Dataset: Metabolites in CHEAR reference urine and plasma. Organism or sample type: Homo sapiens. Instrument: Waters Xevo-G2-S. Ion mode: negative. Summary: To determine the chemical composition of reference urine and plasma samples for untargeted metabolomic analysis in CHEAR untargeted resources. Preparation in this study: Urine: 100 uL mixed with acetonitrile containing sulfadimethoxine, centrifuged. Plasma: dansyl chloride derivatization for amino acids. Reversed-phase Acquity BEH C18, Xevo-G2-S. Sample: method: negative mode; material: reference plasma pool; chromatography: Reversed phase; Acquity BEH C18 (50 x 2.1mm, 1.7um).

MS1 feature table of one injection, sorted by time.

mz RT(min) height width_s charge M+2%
579.031 1.15 3.5e3 5 - -
775.046 1.15 3.4e3 9 - -
685.001 1.15 3.1e3 6 - -
531.015 1.15 3.1e3 12 - -
275.002 1.15 3.0e3 8 - -
763.031 1.15 3.0e3 6 - -
525.036 1.15 2.5e3 10 - -
601.028 1.17 5.9e3 10 - -
412.995 1.17 5.6e3 6 - -
693.036 1.17 4.8e3 17 - -
376.997 1.17 4.6e3 5 - -
459.002 1.17 4.4e3 16 - -
641.022 1.17 4.3e3 15 - -
298.998 1.17 3.8e3 7 - -
525.010 1.17 3.6e3 12 - -
529.012 1.17 3.5e3 4 - -
945.036 1.17 2.6e3 19 - -
485.003 1.19 5.8e3 12 - -
519.019 1.19 5.1e3 10 - -
623.026 1.19 4.5e3 11 - -
535.006 1.19 4.4e3 9 - -
843.033 1.19 4.0e3 17 - -
551.013 1.19 3.9e3 18 - -
416.998 1.19 3.8e3 9 - -
825.021 1.19 3.7e3 6 - -
319.005 1.19 3.6e3 10 - -
472.987 1.19 3.5e3 27 - -
635.006 1.19 3.4e3 6 - -
269.006 1.19 3.1e3 9 - -
461.014 1.19 3.1e3 10 - -
637.039 1.19 3.0e3 16 - -
913.036 1.19 3.0e3 11 - -
699.048 1.19 2.8e3 10 - -
401.011 1.20 5.1e3 11 - -
248.997 1.20 4.5e3 7 - -
381.009 1.20 4.3e3 9 - -
391.013 1.20 4.2e3 4 - -
689.026 1.20 4.0e3 10 - -
865.042 1.20 4.0e3 14 - -
414.992 1.20 4.0e3 10 - -
597.017 1.20 3.8e3 10 - -
632.997 1.20 3.8e3 19 - -
741.037 1.20 3.8e3 7 - -
304.982 1.20 3.8e3 13 - -
502.987 1.20 3.8e3 9 - -
853.038 1.20 3.5e3 9 - -
663.006 1.20 3.3e3 6 - -
703.033 1.20 3.2e3 12 - -
933.042 1.20 2.9e3 6 - -
603.011 1.20 2.8e3 5 - -
647.051 1.20 2.6e3 6 - -
310.984 1.20 2.4e3 7 - -
805.012 1.20 2.3e3 9 - -
358.996 1.22 6.8e3 22 - -
266.989 1.22 6.2e3 15 - -
304.994 1.22 5.1e3 19 - -
621.014 1.22 4.6e3 9 - -
351.009 1.22 4.6e3 12 - -
393.005 1.22 4.6e3 13 - -
487.026 1.22 4.3e3 10 - -
230.989 1.22 4.2e3 13 - -
561.012 1.22 4.0e3 9 - -
567.006 1.22 3.9e3 11 - -
765.036 1.22 3.8e3 10 - -
483.000 1.22 3.5e3 7 - -
837.041 1.22 3.5e3 9 - -
394.988 1.22 3.2e3 11 - -
577.000 1.22 3.1e3 8 - -
815.053 1.22 3.0e3 7 - -
498.991 1.22 2.9e3 8 - -
811.018 1.22 2.8e3 8 - -
385.019 1.22 2.8e3 11 - -
339.003 1.24 8.4e3 20 - -
264.993 1.24 6.3e3 12 - -
300.996 1.24 5.9e3 9 - -
679.030 1.24 5.7e3 14 - -
547.014 1.24 5.5e3 26 - -
583.039 1.24 4.3e3 8 - -
332.991 1.24 4.3e3 11 - -
427.002 1.24 4.2e3 13 - -
488.991 1.24 4.1e3 13 - -
581.011 1.24 4.1e3 4 - -
416.993 1.24 3.9e3 8 - -
613.014 1.24 3.8e3 7 - -
987.056 1.24 3.3e3 18 - -
865.020 1.24 3.3e3 8 - -
485.013 1.24 3.3e3 8 - -
695.043 1.24 3.3e3 4 - -
801.022 1.24 3.2e3 9 - -
645.005 1.24 3.0e3 12 - -
787.014 1.24 2.8e3 6 - -
189.013 1.24 2.8e3 8 - -
356.994 1.25 7.5e3 17 - -
523.002 1.25 5.8e3 7 - -
533.020 1.25 5.3e3 9 - -
366.988 1.25 5.2e3 9 - -
326.994 1.25 5.2e3 13 - -
474.995 1.25 4.6e3 7 - -
559.006 1.25 4.4e3 7 - -
446.996 1.25 4.3e3 8 - -
342.987 1.25 4.2e3 8 - -
449.014 1.25 4.1e3 6 - -
232.986 1.25 3.7e3 12 - -
707.046 1.25 3.7e3 10 - -
579.025 1.25 3.7e3 6 - -
785.013 1.25 3.7e3 7 - -
420.998 1.25 3.5e3 9 - -
636.997 1.25 3.4e3 20 - -
697.043 1.25 3.4e3 17 - -
679.005 1.25 3.4e3 6 - -
821.026 1.25 3.2e3 10 - -
705.012 1.25 2.6e3 5 - -
853.056 1.25 2.3e3 7 - -
336.995 1.28 6.7e3 6 - -
773.030 1.28 4.4e3 8 - -
370.991 1.28 4.3e3 14 - -
305.013 1.28 4.3e3 7 - -
346.992 1.28 4.2e3 18 - -
256.987 1.28 3.8e3 7 - -
425.012 1.28 3.5e3 16 - -
857.036 1.28 3.5e3 10 - -
455.024 1.28 3.5e3 17 - -
991.052 1.28 3.5e3 16 - -
469.025 1.28 3.4e3 8 - -
771.039 1.28 3.3e3 9 - -
524.988 1.28 3.3e3 6 - -
350.982 1.28 3.1e3 9 - -
911.061 1.28 3.0e3 4 - -
567.029 1.28 2.8e3 6 - -
476.992 1.28 2.7e3 5 - -
523.012 1.29 5.5e3 16 - -
519.005 1.29 5.5e3 11 - -
777.039 1.29 4.6e3 13 - -
771.022 1.29 4.4e3 24 - -
410.989 1.29 3.8e3 11 - -
323.020 1.29 3.7e3 14 - -
779.023 1.29 3.5e3 11 - -
320.990 1.29 3.4e3 10 - -
721.023 1.29 3.3e3 8 - -
495.017 1.29 3.2e3 20 - -
549.028 1.29 3.2e3 7 - -
841.037 1.29 3.1e3 9 - -
739.040 1.29 3.1e3 11 - -
361.014 1.29 2.9e3 14 - -
817.032 1.29 2.8e3 23 - -
289.008 1.29 2.8e3 9 - -
863.014 1.29 2.8e3 6 - -
877.047 1.29 2.4e3 11 - -
309.001 1.31 7.6e3 18 - -
291.002 1.31 6.9e3 11 - -
497.014 1.31 6.5e3 12 - -
333.003 1.31 6.4e3 9 - -
334.997 1.31 6.2e3 20 - -
376.986 1.31 5.6e3 7 - -
348.987 1.31 5.1e3 18 - -
639.022 1.31 5.0e3 6 - -
281.005 1.31 4.9e3 8 - -
456.994 1.31 4.8e3 13 - -
599.023 1.31 4.6e3 17 - -
587.017 1.31 4.5e3 12 - -
789.026 1.31 4.0e3 8 - -
689.009 1.31 3.9e3 16 - -
663.012 1.31 3.9e3 4 - -
655.011 1.31 3.8e3 14 - -
879.039 1.31 3.6e3 7 - -
484.995 1.31 3.6e3 14 - -
191.019 1.31 3.3e3 24 - -
493.018 1.31 3.3e3 10 - -
554.991 1.31 3.3e3 10 - -
883.053 1.31 2.8e3 7 - -
609.006 1.31 2.5e3 7 - -
819.048 1.31 2.5e3 8 - -
1101.069 1.31 2.5e3 7 - -
311.000 1.33 4.9e3 16 - -
511.012 1.33 4.8e3 11 - -
226.999 1.33 4.0e3 10 - -
867.021 1.33 3.8e3 10 - -
453.009 1.33 3.7e3 6 - -
583.033 1.33 3.7e3 8 - -
452.985 1.33 3.6e3 6 - -
286.985 1.33 3.3e3 8 - -
365.013 1.33 3.2e3 16 - -
907.065 1.33 3.1e3 12 - -
855.053 1.33 3.0e3 10 - -
399.022 1.33 3.0e3 10 - -
839.024 1.33 2.9e3 6 - -
512.993 1.33 2.9e3 9 - -
961.045 1.33 2.6e3 12 - -
602.987 1.33 2.4e3 10 - -
246.988 1.33 2.2e3 9 - -
733.032 1.34 5.7e3 28 - -
218.993 1.34 5.3e3 10 - -
469.000 1.34 4.6e3 21 - -
699.021 1.34 4.5e3 8 - -
313.002 1.34 4.2e3 14 - -
747.022 1.34 4.2e3 28 - -
645.027 1.34 4.0e3 5 - -
643.004 1.34 4.0e3 11 - -
316.982 1.34 3.9e3 11 - -
659.027 1.34 3.9e3 8 - -
411.012 1.34 3.7e3 8 - -
532.991 1.34 3.7e3 10 - -
622.999 1.34 3.6e3 4 - -
482.989 1.34 3.6e3 18 - -
711.018 1.34 3.6e3 6 - -
415.005 1.34 3.6e3 9 - -
823.036 1.34 3.5e3 12 - -
347.003 1.34 3.5e3 7 - -
534.993 1.34 3.4e3 7 - -
749.000 1.34 3.4e3 9 - -
795.022 1.34 3.3e3 18 - -
769.020 1.34 2.7e3 11 - -
146.909 1.36 4.7e3 16 - -
527.001 1.36 4.3e3 7 - -
549.017 1.36 4.2e3 16 - -
259.009 1.36 4.0e3 10 - -
412.988 1.36 3.8e3 9 - -
443.006 1.36 3.7e3 11 - -
707.019 1.36 3.6e3 8 - -
513.031 1.36 3.1e3 8 - -
943.028 1.36 2.8e3 10 - -
751.013 1.36 2.7e3 8 - -
307.000 1.38 6.7e3 26 - -
286.992 1.38 5.9e3 18 - -
563.006 1.38 5.8e3 22 - -
300.990 1.38 5.6e3 10 - -
553.006 1.38 4.7e3 10 - -
729.030 1.38 4.5e3 18 - -
437.027 1.38 4.4e3 19 - -
421.015 1.38 4.1e3 22 - -
945.039 1.38 4.0e3 8 - -
448.985 1.38 3.9e3 8 - -
551.001 1.38 3.9e3 11 - -
579.036 1.38 3.6e3 6 - -
727.007 1.38 3.5e3 14 - -
885.044 1.38 3.2e3 12 - -
663.042 1.38 2.7e3 6 - -
666.998 1.38 2.3e3 8 - -
391.020 1.38 2.1e3 8 - -
180.878 1.39 1.2e4 13 - -
597.017 1.39 5.4e3 17 - -
521.010 1.39 4.5e3 19 - -
765.034 1.39 4.4e3 8 - -
352.984 1.39 4.0e3 17 - -
595.005 1.39 4.0e3 6 - -
494.993 1.39 3.7e3 7 - -
525.003 1.39 3.5e3 7 - -
841.023 1.39 3.4e3 6 - -
959.026 1.39 3.0e3 9 - -
889.062 1.39 2.9e3 8 - -
743.012 1.39 2.8e3 17 - -
715.061 1.39 2.7e3 7 - -
869.060 1.39 2.4e3 7 - -
296.997 1.41 6.0e3 24 - -
605.003 1.41 4.7e3 9 - -
236.997 1.41 4.6e3 22 - -
979.063 1.41 4.3e3 8 - -
653.021 1.41 4.3e3 12 - -
601.025 1.41 4.1e3 7 - -
338.986 1.41 4.1e3 10 - -
515.018 1.41 3.9e3 10 - -
405.005 1.41 3.8e3 8 - -
699.038 1.41 3.7e3 6 - -
301.010 1.41 3.7e3 8 - -
249.004 1.41 3.5e3 5 - -
1075.072 1.41 2.5e3 7 - -
559.018 1.43 4.7e3 6 - -
366.984 1.43 4.5e3 8 - -
695.009 1.43 4.2e3 13 - -
254.986 1.43 4.0e3 13 - -
262.996 1.43 3.9e3 4 - -
561.022 1.43 3.9e3 6 - -
951.045 1.43 3.8e3 11 - -
615.032 1.43 3.8e3 8 - -
501.025 1.43 3.8e3 10 - -
843.056 1.43 3.7e3 6 - -
855.027 1.43 3.3e3 20 - -
881.017 1.43 3.1e3 8 - -
747.053 1.43 2.9e3 6 - -
975.060 1.43 2.9e3 6 - -
935.030 1.43 2.7e3 8 - -
346.984 1.43 2.5e3 12 - -
374.990 1.44 6.9e3 9 - -
341.010 1.44 6.3e3 17 - -
310.993 1.44 4.6e3 9 - -
791.036 1.44 4.5e3 21 - -
775.049 1.44 4.4e3 8 - -
499.009 1.44 4.4e3 4 - -
745.037 1.44 3.9e3 12 - -
540.998 1.44 3.7e3 11 - -
587.026 1.44 3.6e3 9 - -
406.985 1.44 3.4e3 17 - -
763.041 1.44 3.3e3 9 - -
428.987 1.44 3.1e3 5 - -
288.995 1.46 5.2e3 9 - -
476.998 1.46 3.9e3 9 - -
687.026 1.46 3.7e3 23 - -
593.030 1.46 3.5e3 6 - -
825.050 1.46 3.4e3 16 - -
478.996 1.46 2.4e3 7 - -
203.930 1.48 1.0e4 6 - -
354.993 1.48 6.4e3 25 - -
491.009 1.48 5.6e3 8 - -
457.014 1.48 5.1e3 14 - -
205.928 1.48 5.1e3 7 - -
584.997 1.48 4.0e3 14 - -
364.986 1.48 4.0e3 10 - -
807.053 1.48 3.9e3 7 - -
875.045 1.48 3.6e3 12 - -
829.022 1.48 3.6e3 6 - -
516.991 1.48 3.3e3 17 - -
671.026 1.48 3.2e3 7 - -
648.994 1.48 2.7e3 11 - -
419.000 1.50 4.4e3 8 - -
320.983 1.50 2.8e3 7 - -
423.011 1.51 7.9e3 7 - -
449.015 1.51 4.7e3 13 - -
741.044 1.51 4.7e3 12 - -
354.983 1.51 4.6e3 23 - -
771.045 1.51 3.8e3 8 - -
529.025 1.51 3.0e3 19 - -
314.995 1.53 7.9e3 8 - -
759.026 1.53 6.6e3 7 - -
533.004 1.53 6.2e3 5 - -
725.033 1.53 6.1e3 25 - -
547.013 1.53 5.8e3 9 - -
475.001 1.53 5.5e3 11 - -
739.034 1.53 4.6e3 9 - -
783.032 1.53 4.3e3 11 - -
384.984 1.53 3.4e3 13 - -
569.007 1.55 7.4e3 11 - -
289.002 1.55 5.3e3 4 - -
385.010 1.55 4.7e3 11 - -
893.060 1.55 3.9e3 15 - -
643.016 1.56 8.3e3 9 - -
178.051 1.56 7.9e3 11 - -
268.985 1.56 7.9e3 20 - -
440.996 1.56 7.8e3 9 - -
693.021 1.56 6.7e3 5 - -
383.019 1.56 6.6e3 7 - -
675.033 1.56 5.9e3 12 - -
599.027 1.56 5.5e3 10 - -
489.024 1.56 4.9e3 6 - -
463.012 1.56 4.7e3 11 - -
573.007 1.56 4.2e3 21 - -
409.010 1.56 4.1e3 10 - -
667.011 1.56 3.9e3 8 - -
941.056 1.56 3.7e3 5 - -
445.003 1.58 8.7e3 5 - -
415.005 1.58 8.0e3 10 - -
375.000 1.58 7.6e3 27 - -
677.018 1.58 6.8e3 8 - -
408.984 1.58 6.8e3 11 - -
387.013 1.58 6.5e3 18 - -
567.020 1.58 6.3e3 14 - -
735.010 1.58 6.3e3 14 - -
638.999 1.58 5.9e3 11 - -
797.040 1.58 5.6e3 9 - -
713.037 1.58 5.5e3 6 - -
527.017 1.58 4.9e3 10 - -
383.000 1.58 4.7e3 19 - -
379.014 1.58 3.9e3 12 - -
394.999 1.60 1.2e4 21 - -
487.017 1.60 9.5e3 9 - -
457.002 1.60 9.3e3 8 - -
455.001 1.60 9.3e3 10 - -
209.006 1.60 7.9e3 22 - -
481.000 1.60 7.7e3 8 - -
89.024 1.60 7.4e3 59 - -
639.019 1.60 6.6e3 8 - -
579.005 1.60 6.4e3 12 - -
669.031 1.60 6.2e3 7 - -
663.040 1.60 5.7e3 9 - -
629.031 1.60 4.9e3 14 - -
873.056 1.60 4.2e3 8 - -
397.003 1.62 1.1e4 4 - -
555.010 1.62 1.0e4 7 - -
353.010 1.62 8.8e3 11 - -
451.008 1.62 8.7e3 10 - -
296.991 1.62 7.5e3 9 - -
241.013 1.62 7.4e3 14 - -
501.005 1.62 6.7e3 7 - -
821.032 1.62 6.5e3 7 - -
565.029 1.62 6.0e3 7 - -
661.024 1.62 5.7e3 8 - -
695.044 1.62 5.6e3 9 - -
463.003 1.62 5.3e3 22 - -
591.003 1.62 5.0e3 8 - -
829.049 1.62 4.7e3 5 - -
112.985 1.62 4.6e3 8 - -
490.994 1.64 1.0e4 9 - -
392.980 1.64 6.0e3 10 - -
815.011 1.64 5.6e3 14 - -
617.036 1.64 5.4e3 6 - -
475.026 1.64 5.1e3 10 - -
443.004 1.65 1.1e4 6 - -
533.009 1.65 1.1e4 5 - -
595.014 1.65 9.3e3 8 - -
733.040 1.65 7.9e3 5 - -
689.041 1.65 7.3e3 10 - -
